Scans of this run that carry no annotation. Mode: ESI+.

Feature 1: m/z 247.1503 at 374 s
124.0577|100, 120.0512|28, 154.0483|24, 148.0601|23, 98.0266|8, 70.0266|8, 172.0857|8, 103.0210|6, 165.0887|6, 107.0293|6, 153.0416|5, 65.9939|4

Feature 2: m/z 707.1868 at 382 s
707.1877|100, 381.2877|4, 355.0600|3, 705.5033|2, 353.2605|2, 357.0619|1

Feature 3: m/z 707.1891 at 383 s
707.1876|100, 705.5158|4, 341.2575|4, 223.0482|3, 381.2887|3, 355.0586|3, 523.4693|2, 573.3950|2

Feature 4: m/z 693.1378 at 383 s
693.1357|100, 675.1260|51, 676.1266|26, 677.1222|21, 194.9834|9, 678.1301|9, 311.2844|7, 679.1274|4, 690.3526|3, 521.4542|3, 381.2890|3, 299.2455|2

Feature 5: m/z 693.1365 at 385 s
693.1370|100, 675.1236|60, 677.1224|33, 676.1248|22, 678.1208|13, 194.9825|10, 381.2868|6, 691.4133|5, 690.3458|4, 495.4372|3, 260.0800|3, 521.4494|3, 691.4982|3, 311.2828|3

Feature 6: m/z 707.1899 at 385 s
707.1890|100, 705.5112|16, 341.2568|7, 381.2867|6, 299.2460|5, 353.2554|3

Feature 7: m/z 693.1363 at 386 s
693.1370|100, 675.1237|49, 676.1267|38, 677.1288|19, 311.2831|15, 678.1213|12, 194.9808|11, 691.4150|6, 305.0965|4, 312.2812|4, 495.4390|4

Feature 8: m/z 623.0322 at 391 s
540.0038|100, 623.0312|83, 477.9851|38, 558.0150|33, 393.9626|24, 475.9891|22, 455.9826|21, 413.9709|14, 415.9659|14, 331.9429|12, 541.0067|9, 351.9510|9, 289.9290|7, 353.9454|6, 457.9792|6, 373.9540|5, 395.9599|5, 311.9361|4

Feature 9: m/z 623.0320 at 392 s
540.0042|100, 623.0319|91, 477.9856|43, 558.0142|33, 393.9633|28, 475.9907|26, 455.9829|19, 413.9707|18, 331.9435|14, 415.9644|13, 541.0068|10, 289.9301|10, 351.9505|10, 457.9795|7, 269.9210|5, 291.9251|5, 333.9388|5, 373.9562|5

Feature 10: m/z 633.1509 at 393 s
633.1500|100, 357.0553|10, 299.0510|6, 356.0622|5, 355.0617|5, 223.0443|4, 194.9843|3, 224.0473|3, 361.0175|3, 227.0240|2, 405.0081|2, 358.0626|2, 285.9928|2, 301.0543|2, 359.0134|2, 284.9989|2, 371.0953|2, 225.0278|2

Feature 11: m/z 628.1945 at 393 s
355.0594|100, 223.0454|48, 356.0622|45, 284.9966|42, 299.0481|42, 357.0578|27, 359.0192|25, 225.0255|21, 281.0362|19, 371.0913|17, 300.0505|17, 266.9882|15, 625.0385|10, 167.0321|9, 360.0207|9, 372.0954|8, 285.9940|8, 149.0178|8

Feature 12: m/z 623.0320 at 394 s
540.0037|100, 623.0313|86, 477.9855|38, 558.0149|32, 393.9630|23, 475.9890|22, 455.9812|21, 415.9651|14, 413.9705|14, 331.9426|12, 541.0070|10, 351.9500|9, 289.9293|7, 457.9782|7, 355.0596|5, 269.9219|5, 395.9591|5, 287.9341|5

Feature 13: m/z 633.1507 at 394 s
633.1503|100, 357.0592|10, 355.0619|6, 356.0609|5, 284.9948|4, 301.0468|4, 225.0428|4, 299.0508|4, 223.0454|4, 361.0198|3, 300.0485|3, 286.9914|3, 224.0444|2, 266.9843|2, 285.9983|2, 281.0356|2, 227.0250|2, 358.0603|2

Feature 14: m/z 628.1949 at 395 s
355.0600|100, 299.0492|69, 223.0445|63, 284.9973|43, 356.0616|39, 225.0241|36, 359.0190|35, 281.0383|23, 357.0572|20, 371.0914|19, 266.9847|17, 224.0481|15, 300.0480|14, 149.0187|14, 73.0087|14, 360.0175|13, 285.9969|13, 341.0073|11

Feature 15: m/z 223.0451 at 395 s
208.9920|100, 207.0110|83, 190.9788|61, 209.9895|31, 179.0374|16

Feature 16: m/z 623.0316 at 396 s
540.0038|100, 623.0311|84, 477.9856|39, 558.0155|33, 393.9633|26, 475.9900|24, 455.9821|21, 415.9662|16, 413.9697|13, 331.9430|13, 541.0064|11, 351.9513|9, 289.9294|6, 355.0601|6, 269.9213|6, 457.9796|6, 353.9438|5, 290.9142|4

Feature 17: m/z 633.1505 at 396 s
633.1490|100, 357.0586|16, 355.0592|11, 301.0471|5, 356.0618|5, 225.0275|5, 223.0453|5, 224.0468|5, 284.9947|5, 358.0587|4, 286.9931|4, 299.0497|4, 361.0160|4, 300.0486|3, 285.9958|3, 283.0356|3, 281.0376|2, 359.0151|2

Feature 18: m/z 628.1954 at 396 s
355.0596|100, 299.0493|59, 223.0443|48, 284.9950|48, 356.0610|42, 359.0183|29, 225.0248|23, 357.0584|22, 300.0490|16, 371.0906|15, 281.0351|15, 266.9830|14, 285.9955|13, 224.0450|12, 73.0088|9, 167.0321|9, 227.0224|8, 360.0199|8

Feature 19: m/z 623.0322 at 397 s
540.0037|100, 623.0317|81, 477.9853|39, 558.0150|37, 393.9629|24, 475.9890|23, 455.9823|22, 413.9698|17, 415.9658|16, 331.9425|13, 541.0056|10, 289.9296|8, 351.9496|8, 457.9780|8, 353.9459|6, 290.9140|5, 269.9218|5, 395.9592|5

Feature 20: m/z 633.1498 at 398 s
633.1469|100, 357.0577|16, 194.9809|9, 225.0251|8, 355.0609|8, 301.0483|6, 244.1101|6, 356.0599|6, 299.0529|5, 286.9989|5, 631.4598|5, 311.2867|4, 245.1145|4, 300.0416|4, 209.0070|4, 284.9942|4, 439.3774|4

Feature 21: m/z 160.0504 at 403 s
130.0361|100, 160.0504|40, 115.0242|25, 132.0539|24, 117.0264|23, 143.0464|18, 131.0364|9

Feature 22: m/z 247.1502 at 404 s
124.0574|100, 120.0506|28, 148.0601|27, 165.0912|13, 154.0488|11, 125.0597|6, 107.0288|5, 181.0739|4, 125.0402|4, 70.0259|3, 199.0987|3

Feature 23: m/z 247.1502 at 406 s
124.0571|100, 148.0607|28, 154.0474|13, 165.0889|8, 120.0510|6, 125.0611|6, 107.0278|6, 98.0269|6, 103.0224|4, 83.0233|3, 153.0392|3, 189.0906|3, 149.0646|2

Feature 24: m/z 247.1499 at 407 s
124.0573|100, 148.0599|21, 120.0514|11, 125.0610|10, 154.0479|9, 107.0287|7, 165.0887|6, 98.0264|5, 70.0265|4, 181.0732|3, 217.1131|3

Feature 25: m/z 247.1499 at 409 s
124.0573|100, 148.0600|30, 154.0472|12, 165.0879|10, 120.0508|9, 107.0273|5, 125.0587|4, 189.0919|3, 83.0249|3, 70.0260|2, 98.0275|2, 157.0484|2

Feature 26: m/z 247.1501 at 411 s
124.0569|100, 148.0595|30, 154.0472|13, 165.0897|7, 107.0284|7, 125.0613|6, 120.0508|6, 83.0242|4, 98.0274|4, 189.0926|4

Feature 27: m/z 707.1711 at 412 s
707.1705|100, 357.0574|13, 355.0589|9, 356.0617|7, 361.0170|7, 223.0449|6, 299.0489|6, 301.0453|6, 225.0424|5, 284.9976|5, 194.9820|4, 431.0815|4, 300.0482|4, 373.0899|3, 358.0582|3, 224.0451|3, 359.0205|3, 285.9932|3

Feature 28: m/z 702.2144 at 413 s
355.0606|100, 223.0449|50, 299.0489|49, 356.0612|40, 359.0189|39, 284.9960|28, 371.0910|28, 429.0841|26, 281.0369|23, 357.0573|17, 194.9810|17, 360.0174|17, 225.0240|17, 341.0072|17, 297.0679|14, 149.0177|11, 373.0847|11, 430.0807|11

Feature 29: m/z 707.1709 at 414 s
707.1707|100, 357.0582|15, 355.0593|10, 356.0621|9, 223.0442|9, 299.0501|6, 361.0146|6, 359.0195|5, 225.0404|5, 301.0472|5, 284.9944|5, 358.0576|4, 194.9820|4, 300.0494|4, 286.9930|4, 360.0193|3, 431.0804|3, 224.0459|3

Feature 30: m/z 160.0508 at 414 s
130.0363|100, 160.0518|40, 115.0228|26, 132.0520|25, 143.0454|25, 131.0427|15, 117.0265|14, 158.0376|10, 116.0226|5

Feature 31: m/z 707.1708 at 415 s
707.1691|100, 357.0584|14, 355.0607|7, 356.0621|7, 361.0168|6, 223.0457|6, 299.0517|6, 301.0483|4, 284.9940|4, 359.0191|4, 286.9933|3, 194.9809|3, 343.0060|3, 358.0618|3, 300.0483|3, 224.0460|3, 225.0365|3, 431.0814|3

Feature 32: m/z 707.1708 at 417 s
707.1714|100, 357.0591|15, 355.0597|9, 356.0605|9, 223.0432|8, 361.0183|7, 284.9972|6, 299.0490|5, 225.0379|5, 300.0490|4, 301.0479|4, 194.9818|4, 285.9964|3, 360.0183|3, 286.9941|3, 224.0455|3, 358.0617|3, 373.0925|3

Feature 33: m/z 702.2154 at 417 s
355.0600|100, 299.0488|60, 223.0449|52, 359.0195|51, 356.0617|43, 284.9948|37, 371.0943|30, 194.9812|30, 429.0808|27, 357.0568|26, 225.0249|20, 281.0364|18, 300.0511|16, 341.0042|16, 360.0177|15, 266.9824|12, 301.0464|11, 430.0854|11

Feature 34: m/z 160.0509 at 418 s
130.0358|100, 143.0446|42, 115.0227|25, 160.0526|18, 117.0269|17, 132.0511|14, 158.0353|11, 142.0365|9, 131.0417|6, 91.0192|5, 116.0281|5, 128.0193|5, 133.0560|5, 120.0276|5, 103.0213|4

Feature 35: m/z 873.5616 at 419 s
873.5603|100, 645.3549|3, 631.3360|3, 659.3640|2, 617.3104|2, 618.3271|1, 509.4481|1

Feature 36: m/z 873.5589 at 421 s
873.5563|100, 645.3459|7, 194.9825|6, 631.3229|4

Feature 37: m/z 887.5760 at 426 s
887.5744|100, 645.3438|5, 383.2249|3, 646.3562|1, 299.2404|1, 627.3416|1, 286.1550|1, 263.1219|1, 229.1387|1, 725.4267|1

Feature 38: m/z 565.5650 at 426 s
310.2987|100, 282.2655|95, 283.2677|31, 327.3285|26, 299.2899|23, 311.2997|19, 281.2828|14, 309.3156|12, 284.2772|7, 312.3123|7, 565.5672|6, 300.2943|5, 563.3239|4, 252.1298|4, 244.1157|4, 360.1778|4

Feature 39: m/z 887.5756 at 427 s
887.5763|100, 645.3484|6, 646.3493|3, 299.2430|1, 647.3509|1, 383.2120|1, 347.0916|1, 627.3517|1

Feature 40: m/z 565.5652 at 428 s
282.2651|100, 310.2985|85, 311.3008|33, 299.2923|20, 309.3152|20, 283.2667|19, 327.3242|15, 284.2781|13, 281.2801|9, 565.5634|7, 312.3121|5, 300.2961|5, 328.3309|3, 563.4085|3, 227.0861|3, 245.0963|3, 344.1665|2, 363.1700|2

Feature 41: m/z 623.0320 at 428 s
540.0037|100, 623.0320|82, 477.9857|36, 558.0140|36, 393.9630|25, 475.9897|24, 455.9827|21, 413.9705|18, 415.9642|15, 331.9430|13, 541.0063|10, 351.9514|9, 457.9793|8, 289.9311|6, 395.9590|6, 353.9462|6, 269.9232|5, 291.9263|5

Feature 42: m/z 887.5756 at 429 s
887.5751|100, 645.3439|8, 646.3524|3, 299.2469|1, 383.2142|1, 631.3286|1, 647.3560|1, 885.5840|1, 229.1373|1, 342.7596|1

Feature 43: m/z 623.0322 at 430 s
540.0040|100, 623.0320|95, 477.9849|41, 558.0150|32, 393.9627|24, 475.9889|22, 455.9817|21, 413.9705|16, 415.9655|15, 331.9437|13, 541.0065|9, 351.9492|9, 289.9298|6, 457.9790|6, 353.9437|5, 269.9227|5, 290.9134|5, 395.9585|5

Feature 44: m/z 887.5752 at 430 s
887.5759|100, 645.3459|6, 383.2284|3, 646.3480|2, 631.3264|2, 659.3563|1

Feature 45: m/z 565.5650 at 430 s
282.2652|100, 310.2989|80, 283.2661|23, 299.2920|21, 311.3006|17, 309.3148|16, 327.3272|15, 281.2844|10, 565.5624|5, 328.3324|5, 300.2957|5, 312.3058|4, 284.2765|3, 563.4274|2, 326.1953|2

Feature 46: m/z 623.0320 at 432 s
540.0042|100, 623.0318|87, 477.9855|42, 558.0153|33, 393.9637|24, 475.9896|22, 455.9831|20, 413.9710|17, 415.9663|15, 331.9429|12, 541.0048|10, 351.9507|9, 457.9789|7, 289.9293|7, 373.9549|7, 311.9346|5, 269.9221|5, 291.9256|5

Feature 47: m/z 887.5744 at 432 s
887.5742|100, 645.3479|5, 631.3367|2, 646.3459|1, 659.3619|1, 300.2496|1, 685.4451|1, 299.2450|1, 162.8835|1, 575.3137|1, 383.2230|1, 285.2319|1

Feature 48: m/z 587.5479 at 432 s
587.5476|100, 558.0168|6, 475.9960|3, 586.0445|2, 585.4870|2, 229.1364|2, 255.2129|2, 475.1763|1, 585.3169|1, 531.2421|1, 437.1858|1

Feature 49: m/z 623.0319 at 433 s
540.0032|100, 623.0306|74, 477.9851|39, 558.0148|33, 393.9630|25, 475.9882|24, 455.9818|21, 415.9654|15, 413.9690|14, 331.9427|12, 351.9504|9, 541.0074|8, 289.9302|8, 457.9796|7, 269.9225|6, 291.9256|5, 287.9343|5, 290.9121|5

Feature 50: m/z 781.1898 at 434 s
781.1907|100, 355.0586|21, 357.0579|20, 356.0625|16, 299.0497|15, 359.0193|8, 361.0167|7, 371.0910|6, 281.0390|6, 360.0183|6, 122.0657|6, 223.0459|5, 301.0464|5, 372.0951|5, 284.9971|5, 431.0833|4, 341.0052|4, 225.0380|4

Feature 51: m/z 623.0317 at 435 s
540.0031|100, 623.0315|82, 477.9845|37, 558.0153|32, 393.9629|24, 475.9899|24, 455.9832|20, 415.9655|14, 413.9691|14, 331.9429|13, 541.0062|10, 351.9502|8, 289.9306|8, 457.9775|6, 290.9143|5, 353.9477|5, 287.9348|5, 395.9575|4

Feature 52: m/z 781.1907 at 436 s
781.1910|100, 357.0573|25, 355.0608|20, 356.0618|19, 299.0495|17, 223.0453|9, 361.0164|9, 300.0492|8, 360.0189|7, 371.0929|7, 372.0921|7, 373.0866|7, 359.0179|7, 358.0609|7, 284.9957|6, 301.0473|6, 431.0827|6, 286.9958|5

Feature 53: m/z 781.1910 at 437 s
781.1914|100, 355.0603|25, 357.0581|21, 356.0621|20, 299.0481|14, 223.0451|10, 361.0147|8, 359.0193|8, 371.0913|7, 300.0499|6, 373.0905|6, 284.9969|6, 301.0467|6, 431.0786|6, 122.0673|5, 358.0580|5, 281.0378|5, 282.0391|5

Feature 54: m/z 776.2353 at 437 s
355.0598|100, 299.0487|39, 356.0596|36, 359.0182|34, 223.0449|31, 371.0919|29, 429.0808|24, 284.9959|21, 357.0584|18, 281.0367|15, 372.0900|13, 360.0201|12, 341.0086|12, 225.0254|12, 149.0183|11, 297.0688|10, 373.0802|9, 300.0486|9

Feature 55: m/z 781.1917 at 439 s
781.1906|100, 355.0610|29, 122.0670|27, 105.0379|27, 357.0586|21, 607.3888|20, 551.3211|17, 124.0564|14, 301.0488|12, 359.0198|12, 299.0508|11, 284.9965|10, 358.0584|10, 361.0168|10, 223.0456|9, 281.0338|9, 356.0596|9, 300.0449|8

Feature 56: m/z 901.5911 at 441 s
901.5914|100, 645.3458|4, 646.3491|3, 631.3324|2, 313.2608|2, 659.3629|1, 660.3657|1, 229.1361|1, 347.0811|1, 673.3768|1, 299.2430|1, 538.4893|1

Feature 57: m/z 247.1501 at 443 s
124.0572|100, 148.0592|20, 107.0270|11, 165.0895|9, 120.0512|9, 154.0484|7, 125.0607|5, 149.0615|4

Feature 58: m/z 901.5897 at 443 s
901.5906|100, 645.3450|5, 659.3580|3, 660.3621|2, 646.3464|2, 313.2652|1, 299.2503|1, 617.3200|1, 271.2151|1

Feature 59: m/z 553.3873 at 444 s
550.6254|100, 313.2610|92, 313.1682|59, 299.2464|52, 551.6307|34, 537.4869|28, 229.1368|23, 553.3864|23, 314.1704|20, 326.1954|19, 109.0676|13, 245.0952|13, 95.0520|12, 551.2578|12, 314.2633|10, 271.2126|10, 300.2473|9, 327.2772|9

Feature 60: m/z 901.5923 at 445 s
901.5889|100, 645.3514|4, 646.3483|3, 659.3672|3, 538.4981|1

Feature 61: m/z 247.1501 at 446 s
124.0571|100, 148.0607|20, 165.0898|12, 120.0491|9, 107.0273|8, 125.0581|6, 154.0492|5, 83.0240|3, 98.0280|2

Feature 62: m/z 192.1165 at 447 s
105.0375|100, 79.0173|14, 103.0214|13, 91.0189|10, 166.0630|6, 151.0367|5

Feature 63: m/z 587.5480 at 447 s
587.5480|100, 558.0118|14, 455.9763|2, 475.9912|2, 413.9703|2, 586.0425|2

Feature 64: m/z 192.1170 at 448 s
105.0379|100, 103.0219|22, 135.0172|12, 79.0177|12, 91.0213|11, 107.0179|7

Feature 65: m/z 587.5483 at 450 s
587.5473|100, 558.0130|7, 437.1859|3, 586.0422|2, 584.2821|1, 105.0362|1

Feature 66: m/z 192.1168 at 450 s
105.0372|100, 103.0220|28, 79.0194|12, 135.0157|12, 98.0271|7, 148.0603|6, 192.1168|5

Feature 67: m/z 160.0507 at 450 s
130.0362|100, 132.0530|33, 160.0509|30, 143.0462|20, 117.0265|15, 115.0220|14, 131.0411|11, 142.0388|9, 89.0051|4, 77.0005|4, 158.0350|4

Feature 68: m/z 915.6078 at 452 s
915.6055|100, 645.3463|5, 673.3776|4, 913.5892|2, 646.3501|2, 327.2798|1, 552.5070|1, 686.4512|1, 437.2006|1

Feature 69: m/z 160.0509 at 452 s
130.0368|100, 160.0503|26, 115.0241|25, 143.0442|21, 132.0515|15, 117.0266|12, 131.0416|10, 103.0201|7, 142.0365|7, 144.0508|4, 120.0240|4

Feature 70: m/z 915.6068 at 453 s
915.6063|100, 645.3486|9, 673.3766|4, 913.5789|3, 646.3484|2, 674.3937|2, 299.2461|2, 327.2794|1, 647.3581|1, 300.2472|1

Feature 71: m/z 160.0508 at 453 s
130.0367|100, 160.0515|41, 143.0454|28, 132.0524|26, 115.0240|26, 117.0260|21, 131.0411|9, 116.0214|6, 142.0353|6, 133.0244|5, 77.0004|5, 144.0285|5, 90.0105|4

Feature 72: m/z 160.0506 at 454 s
130.0364|100, 117.0264|39, 143.0457|31, 160.0515|29, 132.0523|24, 115.0230|18, 131.0428|15, 158.0369|11, 118.0318|5, 103.0217|5, 105.0343|4, 128.0195|4

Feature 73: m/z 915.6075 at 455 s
915.6072|100, 645.3480|8, 673.3818|4, 855.2104|4, 631.3247|3, 913.5847|3

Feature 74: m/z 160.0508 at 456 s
130.0361|100, 160.0497|34, 143.0456|31, 132.0525|28, 117.0264|21, 115.0236|16, 131.0407|12, 120.0245|5

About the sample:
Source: Staphylococcus sp.
Acquired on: impact HD
Sample: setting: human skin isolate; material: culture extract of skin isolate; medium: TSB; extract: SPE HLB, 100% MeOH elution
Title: Human Skin Microbiome Isolates
